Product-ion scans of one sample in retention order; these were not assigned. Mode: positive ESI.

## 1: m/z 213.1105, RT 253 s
213.109 100
151.146 29

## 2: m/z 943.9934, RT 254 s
943.993 100
224.091 20
512.060 20
844.858 19
716.330 19
548.710 17
701.684 15
941.687 13
810.459 12
908.152 11
817.368 11
385.937 10
522.287 9
314.750 8
196.994 7
900.522 7
900.552 7
881.767 5
516.154 5

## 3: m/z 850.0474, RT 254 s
807.996 100
850.047 36
675.973 18
185.127 10
340.937 10
534.754 10
695.996 10
563.970 9
230.061 9
551.886 8
391.952 8
216.945 8
358.930 7
319.929 7
196.090 7
635.969 7
558.040 7
809.008 7
212.912 7
236.972 6
403.960 6
225.928 6

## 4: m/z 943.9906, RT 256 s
943.994 100
603.200 24
775.181 20
937.229 17
741.755 16
416.260 15
871.443 11
502.992 8
585.868 7
651.622 5

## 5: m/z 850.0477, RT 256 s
808.004 100
809.000 19
850.041 15
807.921 11
226.103 9
441.867 8
223.072 7
655.959 7
299.205 7
319.928 6
675.995 6
243.128 6
368.989 6
471.996 6
500.977 6
227.911 5
236.966 5
250.891 5
299.927 5
341.936 5
448.945 4
793.717 4

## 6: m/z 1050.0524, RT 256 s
129.053 100
129.073 18
340.924 14
124.939 14
221.037 13
423.058 12
1012.826 11
1006.005 11
130.054 11
429.997 11
1034.935 9
844.629 8
579.875 7
943.979 7
658.101 6
810.516 6
195.100 6
427.844 4
994.893 4

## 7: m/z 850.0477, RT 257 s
808.003 100
850.052 46
809.009 16
676.990 9
844.955 9
656.961 8
675.975 8
622.983 7
245.939 7
177.989 7
431.944 5
744.786 5
248.848 5
288.907 5
300.945 5
655.975 5
747.981 5
247.121 5
476.799 5
315.795 5
533.173 5
279.117 4

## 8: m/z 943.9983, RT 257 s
943.999 100
840.875 25
241.012 22
182.151 21
786.426 21
520.761 18
196.093 18
466.968 18
436.813 17
749.816 16
421.355 15
632.319 14
340.833 13
905.930 11
626.817 11
658.266 9
731.894 9
824.492 9
311.129 9
808.614 9
703.905 8
217.131 8

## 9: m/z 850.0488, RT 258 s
808.000 100
850.050 25
675.969 14
676.009 12
563.973 9
806.111 9
632.215 8
809.018 7
693.992 7
752.061 6
319.938 6
807.780 6
543.961 6
248.908 6
351.946 5
721.900 5
497.815 5
486.768 5
717.981 5
299.933 5
786.665 5
695.993 5

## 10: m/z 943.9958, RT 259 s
943.991 100
226.101 16
324.204 9
687.730 9
878.510 9
457.847 8
925.101 8
928.888 8
571.794 8
801.379 8
478.958 6
830.856 6
706.547 5
822.833 5
563.191 5
556.816 5
822.493 5
224.089 4
847.646 4
504.831 4
382.032 4
926.440 4

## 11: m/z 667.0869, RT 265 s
622.037 100
394.976 17
403.029 16
635.392 15
372.950 15
327.950 14
525.143 14
76.037 14
237.971 14
540.000 13
577.678 12
309.277 11
623.024 11
459.009 11
476.987 10
291.210 10
591.760 10
424.815 9
524.783 8
611.652 8
615.352 8
495.935 7

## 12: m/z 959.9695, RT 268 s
959.965 100
957.979 59
250.184 32
737.890 31
240.946 26
240.887 25
629.742 21
941.004 21
502.148 18
723.777 18
276.817 18
817.587 18
837.931 17
342.936 16
921.899 16
302.846 15
831.895 14
893.562 14
700.946 13
817.782 13
698.615 13
723.458 12

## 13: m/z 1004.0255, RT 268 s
943.973 100
244.090 25
719.121 24
345.924 22
677.978 22
944.991 20
969.058 19
502.842 19
342.950 17
378.939 17
852.258 17
228.098 16
532.835 16
381.804 15
850.722 14
548.939 14
945.979 14
508.854 13
555.649 13
912.207 12
374.913 12
951.412 9

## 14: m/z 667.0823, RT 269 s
622.035 100
455.984 24
623.020 19
229.925 19
164.957 18
289.981 18
531.976 17
520.002 17
613.830 17
557.993 16
434.991 14
475.983 13
512.841 13
420.684 12
597.815 12
610.602 12
223.092 12
429.729 10
631.854 10
603.011 9
432.803 9
436.787 8

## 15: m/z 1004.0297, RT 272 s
943.986 100
967.172 35
84.082 28
200.066 27
366.927 25
943.872 25
266.198 23
330.891 23
660.939 22
841.940 20
444.818 19
945.010 19
960.988 19
707.779 18
686.705 17
617.035 17
768.870 16
945.996 16
473.875 16
628.999 16
855.954 13
872.636 13

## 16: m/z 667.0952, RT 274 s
622.029 100
623.035 34
256.113 17
557.210 14
155.974 14
479.164 14
228.117 13
453.873 13
415.978 13
391.946 12
368.988 12
577.041 12
452.965 10
477.994 10
181.023 10
299.187 8
463.881 8
475.976 6
622.182 6
455.794 5
291.931 4
624.409 4

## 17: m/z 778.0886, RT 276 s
693.995 100
307.987 18
554.992 17
514.890 13
228.118 13
622.826 13
778.078 13
294.863 12
561.977 12
662.950 12
736.024 11
430.907 10
354.016 9
413.927 9
670.691 8
338.928 8
723.701 8
737.054 7
632.752 7
571.022 7
435.933 7
278.914 5

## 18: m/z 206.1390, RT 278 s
206.137 100
135.015 17

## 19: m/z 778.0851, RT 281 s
693.991 100
778.094 43
561.979 39
736.041 27
695.009 25
439.994 22
228.119 19
361.013 17
595.969 17
256.126 13
474.937 13
510.787 13
531.204 12
747.725 8
392.065 5
507.753 5

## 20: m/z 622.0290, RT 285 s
622.029 100
540.005 10
269.940 7
475.997 4
228.116 4
270.917 4
270.947 3
223.949 3
412.911 3
278.025 3
271.943 3
229.984 3
289.940 3
350.033 3
230.924 3
370.010 3
285.953 2
392.007 2
327.974 2
254.964 2
306.939 2
455.874 2

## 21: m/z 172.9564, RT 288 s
150.013 100
168.897 52
131.928 48
90.903 46
132.004 44
132.062 32

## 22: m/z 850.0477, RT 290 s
808.000 100
850.042 20
675.977 15
676.011 8
431.951 8
809.013 7
275.929 7
256.116 6
495.080 5
304.928 5
787.931 5
259.243 5
769.023 5
340.926 4
246.920 4
257.227 4
472.929 4
670.011 4
848.458 4
471.957 4
449.955 3
451.960 3

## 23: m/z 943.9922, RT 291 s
943.990 100
256.112 11
304.773 10
606.159 10
260.140 10
620.829 9
707.597 8
846.851 7
775.833 7
206.820 7
689.934 7
521.006 7
623.512 6
478.829 5
808.684 5
744.878 5
519.766 5
856.732 5
358.240 4
895.038 3
809.596 3
262.279 3

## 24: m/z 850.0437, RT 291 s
808.004 100
850.052 27
675.971 25
809.005 23
411.939 20
543.955 16
471.953 13
544.958 12
245.937 10
566.609 9
495.806 9
462.983 9
583.966 9
760.852 9
790.017 8
247.977 8
645.924 8
832.458 8
563.972 8
360.945 7
627.326 7
421.719 7

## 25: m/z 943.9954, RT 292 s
943.993 100
775.101 23
569.614 15
687.975 14
879.835 14
393.806 12
409.261 12
376.894 11
351.164 10
753.987 10
450.225 9
852.572 8
658.660 8
553.028 7
826.931 6
886.876 3
542.032 2
534.315 2

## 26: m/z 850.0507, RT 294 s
808.000 100
850.055 22
809.000 14
543.952 13
675.981 9
452.944 8
545.945 8
236.955 8
441.167 6
796.118 6
451.954 6
329.967 6
655.977 6
809.942 6
228.916 6
419.981 5
288.049 5
359.947 5
549.949 5
552.967 5
429.967 4
552.016 4

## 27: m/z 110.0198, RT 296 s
99.013 100
77.999 50
110.021 30
99.888 8

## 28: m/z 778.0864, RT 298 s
693.984 100
736.040 65
694.994 50
371.823 37
406.810 27
368.006 25
556.017 24
561.980 24
626.767 22
225.926 21
387.998 21
472.926 21
570.001 19
353.991 18
357.954 18
703.901 18
472.012 17
429.937 17
536.905 17
771.954 17
549.593 15
693.932 15

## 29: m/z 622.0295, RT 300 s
622.028 100
540.005 11
413.978 7
477.986 7
331.951 4
265.943 4
415.965 4
456.051 4
558.023 4
248.909 3
455.970 3
397.195 3
309.950 3
208.964 3
269.952 3
287.939 3
602.037 3
562.005 3
576.938 3
248.989 3
336.945 3
320.125 3

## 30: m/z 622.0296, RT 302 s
622.030 100
539.999 13
455.992 10
393.973 5
331.960 5
309.945 4
560.772 4
289.939 4
207.983 4
243.938 4
477.987 4
602.028 3
415.991 3
212.917 3
413.969 3
308.753 3
336.955 3
266.967 3
244.084 3
269.920 3
288.926 3
311.948 3

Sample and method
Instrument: maXis
Run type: blank
Dataset: skin swabs
